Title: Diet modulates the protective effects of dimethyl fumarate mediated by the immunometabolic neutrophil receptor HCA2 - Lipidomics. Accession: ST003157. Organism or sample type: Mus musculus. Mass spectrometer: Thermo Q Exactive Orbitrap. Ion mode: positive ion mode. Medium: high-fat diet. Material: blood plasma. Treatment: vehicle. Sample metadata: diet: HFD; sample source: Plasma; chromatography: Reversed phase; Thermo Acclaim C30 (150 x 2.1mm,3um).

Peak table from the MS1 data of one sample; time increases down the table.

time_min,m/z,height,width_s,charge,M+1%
7.62,814.5349,1.0e6,20,-,-
7.62,815.5376,9.6e5,21,1,35
7.62,674.4724,7.4e5,23,3,119
7.62,1156.8082,6.7e5,17,-,-
7.62,836.4936,5.0e5,17,-,-
7.66,792.5518,1.0e7,15,1,45
7.66,803.6032,8.0e6,12,1,49
7.66,1517.1018,3.3e6,12,1,71
7.66,788.5187,2.1e6,15,1,45
7.66,756.4954,2.0e6,15,-,-
7.66,1622.1040,1.4e6,29,-,-
7.66,1215.8122,1.2e6,13,-,-
7.66,1622.5932,1.2e6,19,-,-
7.66,1389.0254,1.2e6,13,1,46
7.66,1597.0979,1.2e6,13,-,-
7.66,1658.1125,1.1e6,12,-,-
7.66,1193.3113,1.1e6,17,2,149
7.66,1594.0817,1.1e6,13,-,-
7.66,756.4605,1.1e6,18,-,-
7.66,1597.5996,8.7e5,19,-,-
7.66,1606.0817,8.4e5,12,-,-
7.66,886.5061,8.2e5,15,-,-
7.66,1218.3218,8.1e5,15,2,182
7.66,766.5341,7.5e5,15,-,-
7.66,1216.3137,7.2e5,21,-,-
7.66,910.5498,6.7e5,15,-,-
7.66,1627.0742,6.5e5,15,-,-
7.66,1560.5904,5.4e5,16,-,-
7.72,896.5355,1.0e7,18,1,50
7.72,1512.0960,6.4e6,18,1,103
7.72,1609.6022,5.1e6,13,1,64
7.72,1206.3205,4.7e6,13,2,163
7.72,844.5212,4.5e6,18,1,54
7.72,1231.3306,4.4e6,13,2,158
7.72,1584.5945,3.8e6,13,1,73
7.72,1703.0993,3.5e6,13,-,-
7.72,1652.0833,3.2e6,15,1,90
7.72,2012.8822,3.0e6,16,1,34
7.72,980.6797,2.7e6,21,2,97
7.72,1644.0985,2.3e6,25,-,-
7.72,1181.3147,2.0e6,15,2,174
7.72,829.0460,1.6e6,13,-,-
7.72,1624.1097,1.5e6,26,-,-
7.72,964.5199,1.4e6,15,-,-
7.72,1265.3212,1.4e6,13,-,-
7.72,1240.3163,1.3e6,13,2,149
7.72,804.0441,1.2e6,18,-,-
7.72,738.5028,1.2e6,13,-,-
7.72,1241.8211,1.1e6,16,-,-
7.72,793.0524,1.1e6,15,-,-
7.72,817.5567,1.0e6,21,2,150
7.72,1236.8046,9.2e5,12,-,-
7.72,1677.0828,8.1e5,21,1,165
7.72,1339.0068,5.3e5,17,-,-
7.72,660.1316,4.0e5,17,-,-
7.79,913.5246,1.2e6,15,-,-
7.84,881.5129,8.9e6,11,1,54
7.84,818.5662,4.1e6,16,1,50
7.84,1616.0729,2.4e6,11,-,-
7.84,958.6638,2.4e6,25,2,82
7.84,741.5522,2.3e6,9,-,-
7.84,1718.0552,1.4e6,23,-,-
7.84,1720.0703,9.1e5,26,-,-
7.89,859.5301,9.0e6,11,1,49
7.89,1560.0941,6.2e6,15,1,93
7.89,1685.0534,3.0e6,9,1,94
7.89,1182.8221,2.8e6,15,2,77
7.89,1194.3205,1.1e6,23,2,167
7.89,1698.0650,1.0e6,11,-,-
7.89,802.5903,8.5e5,37,-,-
7.89,890.5283,5.4e5,32,-,-
7.89,1673.5742,5.1e5,23,-,-
7.89,1674.0710,5.1e5,23,-,-
7.94,1538.1126,1.2e7,12,1,107
7.94,1610.1063,8.7e6,29,1,102
7.94,1641.0865,8.2e6,12,1,94
7.94,738.5410,5.5e6,16,1,36
7.94,1663.0648,4.5e6,12,1,98
7.94,782.6652,4.2e6,13,1,47
7.94,1208.3315,2.8e6,26,1,31
7.94,1573.6029,2.3e6,12,2,111
7.94,936.6516,2.2e6,22,2,81
7.94,1637.5908,1.7e6,12,-,-
7.94,1208.8354,1.7e6,23,-,-
7.94,1598.1064,1.6e6,26,2,174
7.94,715.5749,1.4e6,15,1,50
7.94,1635.5837,1.3e6,16,-,-
7.94,1627.0927,1.2e6,13,2,113
7.94,1629.0943,1.2e6,16,1,63
7.94,1645.0922,1.1e6,25,-,-
7.94,1676.0787,1.1e6,31,-,-
7.94,745.4781,1.0e6,19,-,-
7.94,1737.0829,9.0e5,25,-,-
7.94,1671.0755,8.2e5,20,-,-
7.94,781.9879,7.7e5,13,-,-
7.98,1667.1057,1.0e7,13,1,115
7.98,1638.1471,7.4e6,10,1,90
7.98,1586.6117,6.7e6,13,1,81
7.98,1195.3286,6.4e6,16,2,163
7.98,885.5462,5.9e6,13,1,50
7.98,1550.1118,4.5e6,13,1,101
7.98,1689.0858,4.2e6,13,1,108
7.98,586.4362,4.2e6,13,-,-
7.98,1977.3883,2.6e6,19,-,-
7.98,1660.1274,2.4e6,14,-,-
7.98,1711.0672,2.3e6,16,1,105
7.98,1654.0944,2.1e6,20,1,141
7.98,1662.1379,1.7e6,10,-,-
7.98,1229.8304,1.6e6,13,2,124
7.98,1184.3362,1.6e6,13,2,162
7.98,1648.5875,1.5e6,12,2,156
7.98,1651.0902,1.4e6,33,-,-
7.98,805.0527,1.4e6,22,-,-
7.98,1623.5982,1.4e6,16,1,75
7.98,1620.6062,1.3e6,13,2,139
7.98,1625.0934,1.3e6,16,2,98
7.98,794.0564,1.3e6,13,-,-
7.98,1546.0809,1.2e6,17,-,-
7.98,1363.0154,1.0e6,19,-,-
7.98,1603.0846,1.0e6,29,-,-
7.98,718.5356,1.0e6,23,-,-
7.98,2011.8838,9.4e5,23,-,-
7.98,1258.8113,8.4e5,14,-,-
7.98,2040.8697,7.9e5,19,-,-
7.98,1679.0959,7.7e5,26,-,-
7.98,1693.1073,7.5e5,23,-,-
7.98,1661.5906,4.9e5,19,-,-
7.98,714.5062,4.4e5,13,-,-
8.04,820.5235,4.4e6,19,1,49
8.04,907.5298,4.3e6,16,1,45
8.04,764.5224,4.0e6,14,1,29
8.04,1617.0891,3.8e6,14,1,79
8.04,1572.0967,2.0e6,14,1,118
8.04,914.6359,1.7e6,22,2,81
8.04,1640.0731,1.5e6,36,-,-
8.04,929.5085,1.4e6,19,-,-
8.04,777.5882,1.3e6,14,-,-
8.04,1365.0273,9.5e5,16,-,-
8.04,804.4722,8.3e5,19,-,-
8.04,1188.8243,6.1e5,23,-,-
8.10,852.5583,9.8e6,14,1,45
8.10,872.5362,8.7e6,29,1,52
8.10,790.5348,3.3e6,17,1,61
8.10,835.5313,3.0e6,17,1,44
8.10,779.6061,2.2e6,14,1,42
8.10,858.5211,2.0e6,10,-,-
8.10,879.4953,1.2e6,10,-,-
8.10,940.5223,1.1e6,19,1,57
8.10,889.5255,8.1e5,26,-,-
8.10,801.5814,5.2e5,29,-,-
8.16,878.5686,9.6e6,26,1,50
8.16,1493.8821,4.7e6,13,1,84
8.16,816.5494,3.7e6,19,1,59
8.16,882.5984,2.6e6,16,1,76
8.16,764.5579,1.5e6,38,1,57
8.16,892.6260,1.1e6,20,2,102
8.16,915.6431,1.0e6,26,-,-
8.16,752.5199,4.9e5,13,-,-
8.16,429.3721,4.9e5,16,-,-
8.16,524.3707,4.9e5,16,-,-
8.21,740.5584,9.6e6,19,1,44
8.21,1476.8554,8.4e6,13,1,84
8.21,1498.8372,4.0e6,13,1,80
8.21,623.5031,3.5e6,13,1,43
8.21,883.5304,3.3e6,13,1,62
8.21,861.5458,2.2e6,13,-,-
8.21,791.6039,2.1e6,13,-,-
8.21,714.5420,1.9e6,12,-,-
8.21,840.5538,1.2e6,13,-,-
8.21,870.6128,9.8e5,15,2,66
8.26,846.5212,5.6e6,12,-,-
8.26,816.5885,4.6e6,12,1,50
8.26,1192.8010,2.0e6,16,-,-
8.26,1526.1148,1.8e6,12,1,101
8.26,1501.1018,1.5e6,21,-,-
8.26,1628.0718,6.8e5,13,-,-
8.32,740.5220,5.1e6,16,1,42
8.32,827.5985,4.0e6,13,-,-
8.32,1548.0927,1.6e6,19,-,-
8.36,1562.1098,1.3e7,18,1,96
8.36,766.5727,7.1e6,18,1,48
8.36,1610.1107,6.1e6,31,1,89
8.36,896.5351,5.7e6,27,1,59
8.36,1550.1101,5.1e6,14,1,99
8.36,1574.1115,2.8e6,18,1,71
8.36,1984.3524,2.1e6,13,-,-
8.36,793.5492,2.0e6,42,-,-
8.36,800.5791,9.1e5,27,-,-
8.36,913.5255,6.9e5,33,-,-
8.42,1583.6180,8.8e6,12,1,48
8.42,1584.1095,6.7e6,18,1,49
8.42,1986.3929,6.5e6,14,-,-
8.42,1576.1283,5.7e6,18,1,117
8.42,703.6243,4.2e6,15,-,-
8.42,1231.8307,3.8e6,12,2,88
8.42,1634.6125,3.5e6,15,1,123
8.42,1571.6192,3.5e6,12,1,134
8.42,790.5762,3.3e6,18,1,60
8.42,1485.1323,3.2e6,18,1,108
8.42,1480.6234,3.2e6,12,-,-
